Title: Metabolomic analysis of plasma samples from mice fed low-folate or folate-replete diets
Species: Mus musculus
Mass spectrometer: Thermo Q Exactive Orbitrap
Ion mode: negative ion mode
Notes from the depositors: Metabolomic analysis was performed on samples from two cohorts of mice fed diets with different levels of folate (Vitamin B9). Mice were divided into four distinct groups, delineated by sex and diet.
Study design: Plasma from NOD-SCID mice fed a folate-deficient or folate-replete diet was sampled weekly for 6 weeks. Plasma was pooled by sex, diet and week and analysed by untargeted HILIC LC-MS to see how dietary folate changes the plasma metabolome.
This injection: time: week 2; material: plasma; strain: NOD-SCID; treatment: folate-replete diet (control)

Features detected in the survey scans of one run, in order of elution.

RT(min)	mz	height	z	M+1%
10.66	144.968	4.9e4	-	-
10.66	100.041	4.6e4	-	-
10.66	245.020	3.9e4	-	-
10.66	144.046	3.5e4	-	-
10.68	166.997	4.7e5	-	-
10.68	344.977	3.6e5	1	14
10.68	206.989	1.7e5	-	-
10.68	396.958	1.4e5	1	13
10.68	332.993	1.1e5	-	-
10.68	78.959	8.5e4	-	-
10.68	266.999	5.6e4	-	-
10.68	272.961	5.3e4	-	-
10.68	184.995	5.3e4	-	-
10.68	308.016	5.2e4	-	-
10.68	410.970	4.9e4	-	-
10.68	244.911	4.6e4	-	-
10.68	407.021	4.5e4	-	-
10.68	172.026	4.3e4	-	-
10.70	150.031	3.3e5	-	-
10.70	313.018	1.9e5	-	-
10.70	105.038	1.3e5	-	-
10.70	422.954	1.1e5	-	-
10.70	296.123	8.2e4	-	-
10.70	335.001	7.4e4	-	-
10.70	182.971	6.6e4	-	-
10.70	356.983	6.2e4	-	-
10.70	242.913	5.4e4	-	-
10.70	378.085	3.7e4	-	-
10.72	249.150	6.1e4	-	-
10.72	233.947	4.2e4	-	-
10.74	274.141	4.4e5	1	16
10.74	264.974	1.5e5	-	-
10.74	326.966	9.1e4	-	-
10.74	286.956	8.3e4	-	-
10.74	450.949	5.1e4	-	-
10.74	404.943	4.6e4	-	-
10.74	500.931	4.3e4	-	-
10.74	358.976	4.1e4	-	-
10.74	94.984	3.7e4	-	-
10.76	260.089	1.7e5	-	-
10.76	239.035	1.2e5	-	-
10.76	372.972	9.6e4	-	-
10.76	196.929	6.2e4	-	-
10.76	219.063	4.7e4	-	-
10.76	139.052	3.4e4	-	-
10.78	234.914	4.6e5	-	-
10.78	252.925	3.0e5	-	-
10.78	284.948	3.0e5	-	-
10.78	229.012	2.6e5	-	-
10.78	312.892	2.2e5	-	-
10.78	201.052	1.2e5	-	-
10.78	335.063	1.1e5	-	-
10.78	390.869	7.7e4	-	-
10.78	330.902	7.6e4	-	-
10.78	294.881	6.1e4	-	-
10.78	338.888	5.8e4	-	-
10.78	396.855	5.8e4	-	-
10.78	235.914	5.5e4	-	-
10.78	238.911	5.0e4	-	-
10.78	328.955	4.7e4	-	-
10.78	294.907	4.1e4	-	-
10.78	167.998	3.9e4	-	-
10.78	217.120	3.6e4	-	-
10.80	330.954	1.1e5	-	-
10.80	307.008	7.0e4	-	-
10.80	372.119	5.9e4	-	-
10.80	242.992	4.6e4	-	-
10.80	366.975	4.3e4	-	-
10.80	323.063	4.1e4	-	-
10.80	227.033	3.4e4	-	-
10.82	261.029	1.1e5	-	-
10.82	288.997	8.8e4	-	-
10.82	298.025	4.8e4	-	-
10.82	256.918	4.8e4	-	-
10.84	454.839	1.8e5	-	-
10.84	259.013	1.4e5	-	-
10.84	326.990	6.8e4	-	-
10.84	176.944	5.6e4	-	-
10.84	438.854	4.5e4	-	-
10.84	882.569	3.7e4	-	-
10.84	254.907	3.6e4	-	-
10.84	136.992	3.5e4	-	-
10.86	170.997	3.0e5	-	-
10.86	458.854	1.0e5	-	-
10.86	510.861	8.4e4	-	-
10.86	178.941	7.7e4	-	-
10.86	554.781	6.9e4	-	-
10.86	406.036	6.0e4	-	-
10.86	572.792	5.9e4	-	-
10.86	135.945	5.4e4	-	-
10.86	330.871	3.5e4	-	-
10.86	492.824	3.4e4	-	-
10.88	135.030	3.7e5	-	-
10.88	193.036	3.4e5	-	-
10.88	394.847	3.1e5	-	-
10.88	436.829	2.6e5	-	-
10.88	259.023	2.6e5	-	-
10.88	139.007	2.5e5	-	-
10.88	434.865	2.3e5	-	-
10.88	333.060	1.9e5	1	11
10.88	610.803	1.8e5	-	-
10.88	103.004	1.8e5	-	-
10.88	390.901	1.6e5	-	-
10.88	412.871	1.5e5	1	17
10.88	632.785	1.1e5	-	-
10.88	428.858	7.7e4	-	-
10.88	398.887	7.2e4	-	-
10.88	237.903	6.7e4	-	-
10.88	504.012	6.2e4	-	-
10.88	630.821	6.2e4	-	-
10.88	355.089	5.6e4	-	-
10.88	450.839	4.7e4	-	-
10.88	265.148	4.5e4	-	-
10.88	352.891	3.4e4	-	-
10.90	115.004	3.5e5	-	-
10.90	534.805	2.9e5	-	-
10.90	308.058	2.4e5	1	15
10.90	474.814	2.4e5	-	-
10.90	196.867	1.5e5	-	-
10.90	532.844	1.4e5	-	-
10.90	196.895	1.3e5	-	-
10.90	357.001	7.9e4	-	-
10.90	296.895	7.1e4	-	-
10.90	296.983	6.6e4	-	-
10.90	376.837	6.5e4	-	-
10.90	674.743	6.4e4	-	-
10.90	178.885	6.0e4	-	-
10.90	440.843	3.6e4	-	-
10.90	294.929	3.6e4	-	-
10.91	196.951	1.1e5	-	-
10.91	652.759	8.7e4	1	38
10.91	316.870	7.8e4	-	-
10.91	197.013	7.6e4	-	-
10.91	432.858	6.1e4	-	-
10.91	176.944	5.1e4	-	-
10.91	576.763	5.0e4	-	-
10.91	144.111	4.0e4	-	-
10.91	144.046	3.9e4	-	-
10.91	752.746	3.6e4	-	-
10.91	526.825	3.5e4	-	-
10.93	179.057	4.0e5	1	11
10.93	163.025	1.3e5	-	-
10.93	168.991	1.1e5	-	-
10.93	330.880	1.0e5	-	-
10.93	360.877	7.2e4	-	-
10.93	518.821	6.9e4	-	-
10.93	133.008	6.6e4	-	-
10.93	96.944	4.7e4	-	-
10.93	395.847	4.5e4	-	-
10.95	133.009	1.3e5	-	-
10.95	221.061	1.2e5	-	-
10.95	467.092	9.8e4	-	-
10.95	232.903	7.1e4	-	-
10.95	598.787	3.8e4	-	-
10.95	548.815	3.6e4	-	-
10.95	277.033	3.6e4	-	-
10.95	177.004	3.6e4	-	-
10.95	416.843	3.4e4	-	-
10.97	132.974	7.2e4	-	-
10.97	556.789	6.0e4	-	-
10.97	133.054	4.2e4	-	-
10.97	552.803	3.7e4	-	-
10.97	182.965	3.6e4	-	-
10.97	299.016	3.4e4	-	-
10.99	238.978	3.4e5	-	-
10.99	133.010	1.9e5	-	-
10.99	105.019	1.9e5	-	-
10.99	237.981	9.8e4	-	-
10.99	498.846	3.6e4	-	-
11.01	71.014	2.1e5	-	-
11.01	254.937	1.4e5	-	-
11.01	275.022	1.2e5	-	-
11.01	349.097	5.8e4	-	-
11.01	72.993	5.6e4	-	-
11.01	308.993	5.5e4	-	-
11.01	274.026	4.2e4	-	-
11.01	230.913	4.0e4	-	-
11.01	315.959	3.9e4	-	-
11.01	386.970	3.8e4	-	-
11.03	198.918	3.7e5	-	-
11.03	96.977	1.6e5	-	-
11.03	118.952	1.5e5	-	-
11.03	252.974	6.6e4	-	-
11.03	496.796	6.5e4	-	-
11.03	295.229	4.6e4	-	-
11.03	189.005	4.3e4	-	-
11.05	272.948	8.7e4	-	-
11.05	378.888	7.4e4	-	-
11.05	230.992	4.9e4	-	-
11.05	216.917	4.9e4	-	-
11.07	316.955	1.7e5	-	-
11.07	235.992	8.0e4	-	-
11.07	476.822	7.9e4	-	-
11.07	194.943	4.9e4	-	-
11.07	574.800	4.0e4	-	-
11.07	314.895	4.0e4	-	-
11.07	221.947	3.6e4	-	-
11.07	159.011	3.3e4	-	-
11.09	80.965	2.7e5	-	-
11.09	392.944	7.6e4	-	-
11.09	289.034	5.4e4	-	-
11.09	156.937	5.3e4	-	-
11.09	96.973	5.2e4	-	-
11.09	845.581	3.5e4	-	-
11.11	236.988	3.3e5	-	-
11.11	314.966	2.4e5	-	-
11.11	255.913	9.6e4	-	-
11.11	313.970	7.4e4	-	-
11.11	340.877	5.9e4	-	-
11.11	525.994	5.0e4	-	-
11.11	454.814	4.2e4	-	-
11.11	103.999	4.1e4	-	-
11.11	554.826	4.0e4	-	-
11.11	434.853	4.0e4	-	-
11.11	155.083	3.6e4	-	-
11.11	305.249	3.5e4	-	-
11.13	356.862	2.0e5	-	-
11.13	394.933	4.8e4	-	-
11.13	882.569	3.4e4	-	-
11.15	296.870	2.4e5	-	-
11.15	280.910	7.8e4	-	-
11.15	256.911	6.5e4	-	-
11.15	238.911	5.8e4	-	-
11.15	352.862	4.7e4	-	-
11.15	436.804	4.3e4	-	-
11.15	418.855	3.6e4	-	-
11.17	336.888	2.1e5	-	-
11.17	424.050	1.3e5	-	-
11.17	335.158	7.1e4	-	-
11.17	316.878	5.9e4	-	-
11.17	238.900	5.5e4	-	-
11.17	332.891	3.9e4	-	-
11.17	460.836	3.8e4	-	-
11.17	176.944	3.6e4	-	-
11.19	392.858	8.9e4	-	-
11.19	315.880	8.4e4	-	-
11.19	136.962	6.2e4	-	-
11.19	318.878	5.4e4	-	-
11.21	374.848	1.8e5	1	21
11.21	358.888	1.1e5	-	-
11.21	220.900	8.4e4	-	-
11.21	258.992	7.4e4	-	-
11.21	434.814	5.5e4	-	-
11.21	278.921	4.4e4	-	-
11.21	187.109	4.3e4	-	-
11.21	416.830	3.9e4	-	-
11.23	125.900	3.3e5	-	-
11.23	121.030	3.3e5	-	-
11.23	421.067	1.4e5	1	20
11.23	276.896	1.4e5	-	-
11.23	390.869	1.2e5	1	23
11.23	380.870	5.4e4	-	-
11.23	219.172	3.8e4	-	-
11.23	426.891	3.6e4	-	-
11.23	201.077	3.4e4	-	-
11.25	307.152	1.6e5	1	21
11.25	294.881	1.5e5	-	-
11.25	372.859	1.0e5	-	-
11.25	175.947	7.9e4	-	-
11.25	294.906	6.2e4	-	-
11.25	293.136	4.2e4	-	-
11.25	428.018	4.0e4	-	-
11.25	405.129	3.8e4	-	-
11.25	116.960	3.6e4	-	-
11.27	261.008	6.9e4	-	-
11.27	456.847	6.2e4	-	-
11.27	185.082	3.8e4	-	-
11.29	439.098	9.2e4	-	-
11.29	165.093	9.1e4	-	-
11.29	200.944	6.6e4	-	-
11.31	260.911	9.4e4	-	-
11.31	232.131	9.0e4	-	-
11.31	238.128	5.5e4	-	-
11.31	217.036	4.7e4	-	-
11.31	152.928	4.6e4	-	-
11.31	182.013	4.1e4	-	-
11.33	328.938	1.4e5	-	-
11.33	203.104	1.4e5	-	-
11.33	396.855	8.2e4	-	-
11.33	390.955	8.1e4	-	-
11.33	289.116	6.7e4	-	-
11.34	132.868	2.7e5	-	-
11.34	152.987	1.6e5	-	-
11.34	338.888	1.0e5	-	-
11.34	158.944	8.5e4	-	-
11.34	136.950	6.9e4	-	-
11.34	239.004	6.8e4	-	-
11.34	317.100	5.4e4	-	-
11.34	176.944	5.1e4	-	-
11.34	423.024	3.7e4	-	-
11.36	466.944	8.8e4	-	-
11.36	228.997	8.1e4	-	-
11.36	356.899	5.6e4	-	-
11.36	387.971	5.6e4	-	-
11.36	346.949	4.2e4	-	-
11.36	309.993	3.5e4	-	-
11.38	444.083	4.9e4	-	-
11.38	326.974	4.4e4	-	-
11.40	388.967	2.4e5	-	-
11.40	194.869	1.3e5	-	-
11.40	310.989	1.3e5	-	-
11.40	403.148	8.6e4	-	-
11.40	189.052	7.9e4	-	-
11.40	356.100	7.4e4	-	-
11.40	260.893	5.1e4	-	-
11.40	229.047	5.1e4	-	-
11.40	157.012	3.9e4	-	-
11.42	182.997	7.2e4	-	-
11.42	298.878	5.2e4	-	-
11.42	289.105	4.8e4	-	-
11.42	338.074	3.6e4	-	-
11.44	201.136	8.6e4	-	-
11.44	194.906	8.1e4	-	-
11.44	253.924	7.4e4	-	-
11.44	236.911	6.3e4	-	-
11.46	330.903	2.4e5	-	-
11.46	176.021	6.0e4	-	-
11.46	348.913	5.7e4	-	-
11.46	286.014	5.5e4	-	-
11.46	252.147	4.5e4	-	-
11.46	262.964	3.7e4	-	-
11.48	241.980	7.2e4	-	-
11.48	225.008	6.8e4	-	-
11.48	104.035	4.2e4	-	-
11.48	241.060	4.1e4	-	-
11.48	381.204	3.8e4	-	-
11.50	313.891	8.4e4	-	-
11.50	314.889	4.3e4	-	-
11.50	337.001	4.3e4	-	-
11.50	858.529	4.1e4	-	-
11.50	332.899	3.7e4	-	-
11.52	235.914	1.1e5	-	-
11.52	408.880	6.7e4	-	-
11.52	175.036	6.5e4	-	-
11.52	304.062	5.8e4	-	-
11.52	331.902	4.7e4	-	-
11.52	357.000	4.0e4	-	-
11.52	485.996	3.7e4	-	-
11.54	523.058	1.3e5	1	17
11.54	306.077	1.0e5	-	-
11.54	545.041	9.5e4	-	-
11.54	132.031	7.9e4	-	-
11.54	124.008	3.7e4	-	-
11.56	447.064	2.9e5	1	17
11.56	432.093	1.4e5	-	-
11.56	210.932	5.5e4	-	-
11.56	567.024	4.3e4	-	-
11.58	184.986	2.7e5	-	-
11.58	303.084	2.5e5	1	11
11.58	246.062	1.1e5	-	-
11.58	469.046	6.9e4	-	-
11.58	203.057	5.6e4	-	-
11.58	254.921	5.2e4	-	-
11.58	450.067	4.1e4	-	-
11.60	285.073	1.1e5	-	-
11.60	554.139	7.6e4	1	29
11.60	242.115	4.2e4	-	-
11.60	416.866	3.6e4	-	-
11.62	90.019	1.5e5	-	-
11.62	861.557	8.5e4	1	50
11.62	857.525	8.0e4	-	-
11.62	226.942	7.9e4	-	-
11.64	367.029	4.5e4	-	-
11.64	98.398	4.0e4	-	-
11.64	339.033	4.0e4	-	-
11.64	158.083	3.8e4	-	-
11.66	275.089	3.6e5	1	11
11.66	292.892	1.4e5	-	-
11.66	390.042	6.7e4	-	-
11.66	859.539	4.7e4	-	-
11.66	324.130	4.3e4	-	-
11.66	883.540	4.1e4	-	-
11.66	199.098	3.8e4	-	-
11.66	372.068	3.7e4	-	-
11.66	310.130	3.7e4	-	-
11.66	833.523	3.5e4	1	44
11.68	302.148	4.7e5	1	12
11.68	372.119	7.4e4	-	-
11.68	256.131	3.5e4	-	-
11.68	213.986	3.4e4	-	-
11.70	394.101	5.2e4	-	-
11.70	219.172	3.4e4	-	-
11.72	296.123	1.0e5	-	-
11.74	351.058	2.0e5	1	14
11.74	209.031	1.1e5	-	-
11.74	261.073	3.4e4	-	-
11.76	289.068	7.4e4	-	-
11.76	271.058	4.7e4	-	-
11.78	176.943	5.0e4	-	-
11.78	163.074	4.7e4	-	-
11.78	149.003	4.3e4	-	-
11.80	260.126	2.0e5	1	9
11.80	118.999	8.4e4	-	-
11.80	170.992	3.9e4	-	-
11.82	330.961	2.8e5	1	12
11.82	251.987	1.7e5	-	-
11.82	408.939	8.2e4	-	-
11.82	329.965	7.8e4	-	-
11.82	217.072	4.8e4	-	-
11.82	268.969	4.0e4	-	-
